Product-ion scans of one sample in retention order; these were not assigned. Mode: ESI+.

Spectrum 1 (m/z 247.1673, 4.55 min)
124.0884 100
172.0949 39
247.1638 36
148.0906 33
80.9472 26
188.1189 26
189.1019 26
111.0960 25
150.1808 23
151.1472 23
190.1367 23
178.0240 20
190.1121 20
175.0758 20
213.1509 18
101.0549 18
165.1120 18
207.1876 16
216.1190 15
186.1145 13
202.1051 9
124.9927 8
74.9967 6
206.1415 6
126.1467 5

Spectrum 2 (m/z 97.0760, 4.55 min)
97.0754 100
80.0499 43

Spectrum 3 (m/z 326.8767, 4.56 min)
325.3189 100
158.9644 73
325.2026 50
260.9467 42
244.1155 39
95.0955 36
283.1795 33
159.9741 32
90.9863 32
261.1154 32
325.3601 32
83.0881 29
132.9852 27
221.0986 27
99.0898 27
123.1016 27
189.0554 27
157.1327 26
194.2490 26
238.9954 26
284.2343 26
293.2033 26
113.0556 25
90.9791 25
190.9051 25
282.2769 25
162.9984 24
280.9556 24

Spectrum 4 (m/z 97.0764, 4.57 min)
97.0773 100
80.0517 32
95.2875 25

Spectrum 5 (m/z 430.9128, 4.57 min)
226.9494 100
158.9637 81
429.3208 75
90.9764 68
159.1027 53
88.1242 49
189.0690 47
202.1022 45
223.0938 45
226.8261 45
204.0629 44
295.1675 43
385.2304 41
203.0587 40
366.1512 39
264.8506 38
386.0738 37
391.3577 37
398.2552 35
187.1493 34
227.9604 34
316.0533 34
212.0956 33
252.9762 33
261.1186 33
294.9388 31
295.1095 31
297.1692 31

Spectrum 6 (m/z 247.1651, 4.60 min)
124.0864 100
173.1003 19
178.9933 17
200.1283 16
101.0627 13
177.0674 13
235.7298 13
148.0876 13
213.0780 13
172.0987 12
186.1091 12
163.1073 12
206.0099 11
200.8631 11
206.1383 11
125.0903 10
163.1302 10
186.9615 9
245.1414 9
80.9453 9
195.1365 7
205.1348 7
173.1630 6

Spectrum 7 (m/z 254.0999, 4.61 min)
172.0975 100
254.1006 78
87.0448 16
105.0344 6
186.1086 5
194.0788 5
241.7444 5
173.1006 5
239.1441 5
239.1721 4
133.0858 4
242.0537 4
124.1469 4
172.1728 3
117.0969 3
224.1328 3
164.8001 3
187.1125 3
163.0710 3
168.1013 3
196.0846 3
252.1763 3
233.8105 3
107.9147 3
185.0308 2
210.2260 2
169.0875 2
197.1049 2

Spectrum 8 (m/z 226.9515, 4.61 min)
90.9764 100
158.9646 26
209.1539 23
182.8897 15
99.0797 14
149.0593 13
136.1190 13
127.1152 12
146.0838 12
91.9822 11
109.1056 11
208.1346 11
162.1032 10
186.1033 10
127.9752 10
147.1093 10
147.1310 10
181.9713 9
187.1027 9
215.0064 7
76.0176 7
212.1531 2

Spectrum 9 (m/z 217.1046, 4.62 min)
217.1052 100
80.9490 31
90.9750 20
137.0904 13
172.0981 13
159.0773 12
82.9448 11
155.1053 10
161.0216 10
174.1034 10
183.0968 10
188.1131 10
191.0998 10
86.0645 9
158.0809 8
198.1194 7
199.1478 7
133.0537 7
177.1122 6
175.1215 6
109.0765 5
118.0130 4
204.9666 3
173.8281 3
202.1216 2
100.9308 1
208.2646 1

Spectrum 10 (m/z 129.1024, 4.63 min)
129.1016 100
128.0626 30
128.9985 17
128.8721 16
128.9511 12
129.1643 6

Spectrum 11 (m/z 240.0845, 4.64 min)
172.0997 100
164.0763 56
87.0413 36
171.9957 36
222.1640 36
185.0933 35
163.0737 32
173.1004 32
105.0326 30
144.9783 29
183.0944 29
214.0545 29
86.0665 28
180.0563 26
174.0984 25
143.1147 15

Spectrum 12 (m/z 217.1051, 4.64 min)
217.1043 100
80.9486 34
178.0636 11
178.1141 11
188.9432 11
122.0691 10
176.0979 10
107.9645 10
136.0473 9
177.1522 9
189.1072 9
128.0429 8
159.0926 8
201.1226 8
174.1090 8
177.1284 8
199.0976 7
90.9764 6
158.1261 6
188.1488 5

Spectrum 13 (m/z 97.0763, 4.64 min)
97.0748 100
95.0760 55

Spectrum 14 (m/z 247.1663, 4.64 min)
124.0859 100
247.1657 52
206.1185 39
165.1170 25
186.1133 24
88.0477 24
88.0775 24
221.7523 21
87.0450 21
179.0360 21
163.9719 20
188.1461 20
205.1321 20
221.1162 20
218.0904 19
206.1499 18
113.0323 18
160.9689 17
125.0904 16
146.0840 16
106.9073 16
187.1248 16
95.0625 15
136.0767 15
164.9561 15
107.0656 14
172.0935 13
100.0003 13

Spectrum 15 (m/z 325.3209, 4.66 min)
325.3201 100
90.9763 51
323.1872 38
88.0494 33
158.9623 31
308.2966 31
240.1458 28
143.1216 26
285.2940 26
111.1126 26
193.0866 23
245.1754 21
283.3195 21
136.0054 21
279.1817 21
149.1419 19
282.1694 19
307.2363 19
207.1442 19
257.0332 18
107.9726 17
157.0377 17
124.0849 15
233.8987 14
323.1632 14
159.0799 9
92.0738 7

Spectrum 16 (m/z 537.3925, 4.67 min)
537.3946 100
261.1089 52
158.9632 29
191.1026 23
283.2860 20
226.1105 19
337.1161 19
200.9503 19
234.0811 18
205.1033 17
475.2632 17
100.9168 16
330.2117 15
309.1734 15
267.1686 15
303.1205 15
246.8344 14
305.1454 14
175.0333 14
217.0812 14
404.9245 13
441.2925 12
221.0952 12
300.0614 12
293.1347 12
491.2684 12
183.0914 12
230.0228 12

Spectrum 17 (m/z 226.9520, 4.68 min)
90.9765 100
158.9619 49
109.0996 18
86.0684 15
141.0010 15
123.0817 14
141.1025 14
210.2177 14
91.9824 13
149.1324 13
211.0949 13
114.9555 13
132.8866 12
204.0032 12
159.9666 10
212.1477 9
183.0836 9
209.1553 9
212.1100 9
160.9664 8
135.1144 7
186.0900 6
91.0304 6

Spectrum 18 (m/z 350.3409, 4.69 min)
350.3418 100
321.3096 20
216.9238 19
151.0973 16
142.9340 15
86.0960 14
236.9312 14
266.2112 14
260.3015 13
281.1289 13
281.1722 13
289.1762 13
90.9783 13
307.2333 13
137.1293 13
238.2149 12
148.9348 12
234.1606 12
254.1729 12
333.2998 11
125.1352 11
149.1348 11
80.9472 11
251.1201 11
333.2014 11
334.2020 11
340.2517 11
183.1132 10

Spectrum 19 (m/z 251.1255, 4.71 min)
251.1283 100
172.0977 28
184.8827 27
152.0776 22
139.1212 21
205.1467 18
234.0758 11
107.0514 8
195.2176 4
178.9512 3

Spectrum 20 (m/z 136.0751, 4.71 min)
136.0715 100
109.0810 72
95.0626 61
119.0568 53

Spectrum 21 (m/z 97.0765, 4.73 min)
97.0769 100
96.0498 43

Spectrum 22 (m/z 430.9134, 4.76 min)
226.9503 100
429.3139 45
90.9718 44
167.0823 38
365.1402 38
159.9690 31
161.0269 28
285.1466 28
158.0986 27
387.1916 27
137.0579 27
429.1971 27
160.9638 26
366.1309 26
375.0125 25
428.2224 25
204.0684 24
429.2476 24
158.9623 24
261.1457 24
269.0244 24
429.3427 24
180.0963 23
272.1510 23
175.0046 23
383.2893 23
384.1266 23
253.0550 22

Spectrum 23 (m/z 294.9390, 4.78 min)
226.9512 100
90.9759 93
158.9643 58
172.0947 46
101.0947 43
115.0748 38
175.1151 36
293.2678 36
293.0465 35
182.1888 34
185.1662 33
254.1410 33
208.0927 32
247.0909 32
227.0984 30
173.0899 30
191.1523 28
210.1628 28
227.9531 28
277.1791 28
103.0350 28
157.0055 28
293.1725 27
228.9238 27
101.0608 26
277.1410 25
223.0806 25
182.8845 24

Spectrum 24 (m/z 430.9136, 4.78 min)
226.9536 100
158.9669 72
365.1326 54
362.9269 53
426.8289 47
134.0994 46
161.0142 41
265.1287 39
429.3274 38
90.9726 36
184.8958 35
200.0890 35
219.0986 34
261.1104 34
347.2218 34
199.1199 33
289.1354 32
202.1105 30
242.9239 30
392.9716 30
429.2105 30
208.1299 30
227.9531 30
415.2473 30
212.8315 29
382.3284 29
371.1722 28
429.2788 28

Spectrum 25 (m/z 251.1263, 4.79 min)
251.1264 100
167.1208 39
184.8931 34
151.0664 31
237.1086 28
249.2300 27
82.9449 26
172.0999 25
184.1072 24
249.1955 24
211.1063 23
171.1440 21
135.0496 20
233.1910 20
193.1061 19
207.0300 16
80.9436 12

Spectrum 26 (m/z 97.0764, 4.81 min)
97.0765 100
97.1815 21
97.2815 14
97.2482 8
97.1502 5

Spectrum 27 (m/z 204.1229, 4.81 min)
204.1235 100
87.0456 55
183.1728 48
144.1038 41
145.0769 38
122.0628 37
130.0850 37
176.1168 36
185.1154 35
161.1081 33
162.1064 33
101.0571 32
102.0548 31
133.9018 30
136.0871 29
147.0954 28
180.9783 27
184.0052 26
135.0038 21

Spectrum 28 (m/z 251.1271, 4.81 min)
157.1255 100
195.1177 94
228.0139 81
182.0578 79
172.0978 76
163.0799 71
233.1856 71
192.1382 70
184.8840 63
233.1279 60
234.1095 57
235.1845 57
235.2120 57
133.0795 33
193.1730 32
133.1024 24
207.0992 13

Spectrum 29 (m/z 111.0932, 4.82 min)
111.0930 100
106.0174 11
97.0131 9
99.8516 3

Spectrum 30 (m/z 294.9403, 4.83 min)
226.9522 100
90.9761 50
158.9660 40
293.1771 26
190.1318 25
254.1037 23
186.1151 23
157.0460 22
293.3371 19
227.1084 17
206.1078 17
279.1465 17
135.1195 16
183.1004 16
255.0430 16
249.1442 15
280.7566 15
250.1452 14
234.2375 14
266.1440 14
147.1004 13
265.2528 9
91.0943 7
227.1773 7
171.1551 2
144.8975 2
177.8150 2
196.0800 2

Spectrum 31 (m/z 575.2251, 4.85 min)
337.1029 100
261.1086 28
573.3912 11
238.9249 11
338.1099 11
325.3067 9
335.2463 9
282.1268 8
133.0833 8
366.1423 8
263.1258 8
437.2019 8
529.0292 8
330.8127 7
402.9033 7
263.0999 7
270.9895 7
170.9675 7
291.2222 7
247.0288 7
300.9860 7
573.5211 7
161.0196 6
206.9016 6
317.1255 6
249.1363 6
258.1667 6
325.1346 6

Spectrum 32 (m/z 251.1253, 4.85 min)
251.1281 100
172.1002 39
232.1572 38
166.0997 37
147.1242 35
239.9832 32
151.0959 30
205.1124 29
193.0153 28
207.1333 26
153.0623 25
227.0120 23
234.1609 23
82.9631 23
125.0906 22
168.1095 22
205.0014 21
184.8907 20

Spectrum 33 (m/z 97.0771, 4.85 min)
97.0752 100
97.0443 21
97.1128 4

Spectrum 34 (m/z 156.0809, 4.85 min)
156.0800 100
156.1400 11
156.1176 9
155.1355 6
155.1157 6

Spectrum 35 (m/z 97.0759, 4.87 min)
97.0766 100
83.8001 16

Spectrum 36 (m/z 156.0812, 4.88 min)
156.0804 100
93.0707 14
127.1133 13
113.1054 9
127.9845 1

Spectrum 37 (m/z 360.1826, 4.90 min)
163.0745 100
90.9766 23
158.9635 18
302.1913 17
205.0130 16
293.1290 15
164.0787 13
343.1669 13
129.0982 13
164.9565 13
105.0332 12
223.0990 12
124.0898 11
219.1734 11
226.9509 10
243.0919 10
195.0955 10
158.9827 9
314.8251 9
101.0730 9
272.0730 9
293.0541 9
181.8540 9
241.0411 9
304.1402 9
217.1465 8
345.2066 8
126.0241 8

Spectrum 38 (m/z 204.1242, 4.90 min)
204.1219 100
144.1029 42
143.0508 32
149.1012 31
123.0952 23
184.1913 23
161.1080 21
188.0974 20
163.0932 19
189.0912 19
131.0915 17
159.1181 17
121.0785 16
162.9581 15
101.9665 6
82.0872 2

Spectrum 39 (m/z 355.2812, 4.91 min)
355.2845 100
97.1031 14
353.3565 12
265.0841 12
301.7455 11
285.1608 10
337.1861 10
320.2551 9
109.0977 9
242.8440 8
228.0018 8
288.9841 8
258.2021 7
90.9785 7
325.1420 7
270.8839 7
337.2153 7
178.9991 6
351.7796 6
315.1179 6
281.2595 6
353.2881 6
221.0073 6
353.2242 6
129.1027 6
254.1163 6
283.1833 6
223.1257 6

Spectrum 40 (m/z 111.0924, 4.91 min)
111.0921 100
108.5191 20
80.7686 9

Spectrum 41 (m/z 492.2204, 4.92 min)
261.1103 100
254.0994 31
172.0997 28
262.1132 26
282.1104 15
176.9383 15
338.1177 12
413.2575 12
152.1046 12
445.1827 11
188.1083 11
218.9128 11
453.2607 10
366.1457 10
325.1815 10
179.0683 10
256.1074 10
283.9869 9
287.0002 9
251.0986 9
195.1260 9
456.7297 9
205.0443 9
445.2540 9
194.0832 9
210.1835 8
251.1234 8
324.2034 8

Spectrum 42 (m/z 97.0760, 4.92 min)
97.0756 100
97.1168 7

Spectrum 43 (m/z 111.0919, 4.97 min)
111.0914 100
108.5166 12
100.5098 10
103.4936 3

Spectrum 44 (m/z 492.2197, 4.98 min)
261.1073 100
254.1006 49
262.1128 27
226.9545 25
307.1596 22
172.0905 22
261.1454 20
254.1320 20
158.9648 18
365.1464 18
263.1107 17
87.0393 17
117.0625 17
218.9159 17
150.0976 16
233.0881 14
362.9330 14
423.0989 14
110.0922 14
239.1271 14
444.8120 13
282.0459 13
287.0396 13
310.8362 12
380.8290 12
147.0948 12
431.2968 12
490.3127 12

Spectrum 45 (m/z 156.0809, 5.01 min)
156.0802 100
116.1094 16
111.0770 15
116.9227 13
95.0604 12
151.1176 7

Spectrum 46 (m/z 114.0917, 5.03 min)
114.0920 100
90.9025 14
83.8109 4

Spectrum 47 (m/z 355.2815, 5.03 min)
355.2825 100
353.3523 37
167.1133 12
153.1655 12
353.1376 11
312.3107 11
221.7465 11
155.0190 10
90.9707 9
266.2729 9
250.0973 8
294.1710 8
219.0542 8
227.9503 8
206.9014 7
293.1863 7
353.3105 7
167.1878 7
216.9674 7
336.1932 7
197.1332 6
286.9121 6
219.0134 6
353.2684 6
207.2076 6
309.2824 5
240.8493 5
264.7341 4

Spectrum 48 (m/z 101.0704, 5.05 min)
101.0722 100
101.1106 23
101.2206 13

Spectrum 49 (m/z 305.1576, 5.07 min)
305.1561 100
303.1270 13
113.0609 11
137.0322 10
218.1694 10
168.0498 9
169.0513 8
262.8898 8
303.1684 8
262.1939 7
212.1300 7
287.1407 7
249.1514 4
175.0702 1

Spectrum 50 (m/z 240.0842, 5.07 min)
163.0748 100
240.0809 85
173.1015 84
198.2258 69
161.1176 60
198.1251 56
143.9124 51
172.0893 49
96.0360 48
87.0430 47
174.0064 45
197.0826 44
186.2200 43
184.2042 41
214.1328 41
223.1695 41
158.9671 39
107.8982 37
158.0838 35
174.1009 35
105.0334 25

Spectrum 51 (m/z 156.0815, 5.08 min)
156.0808 100
124.0872 13
111.0875 11
139.8605 1

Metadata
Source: Homo sapiens
Instrument: maXis (Bruker Daltonics maXis series)
Preparation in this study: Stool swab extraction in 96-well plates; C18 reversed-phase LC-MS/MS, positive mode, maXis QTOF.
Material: human stool
Dataset: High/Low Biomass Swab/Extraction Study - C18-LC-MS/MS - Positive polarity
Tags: HighBiomass, LowBiomass
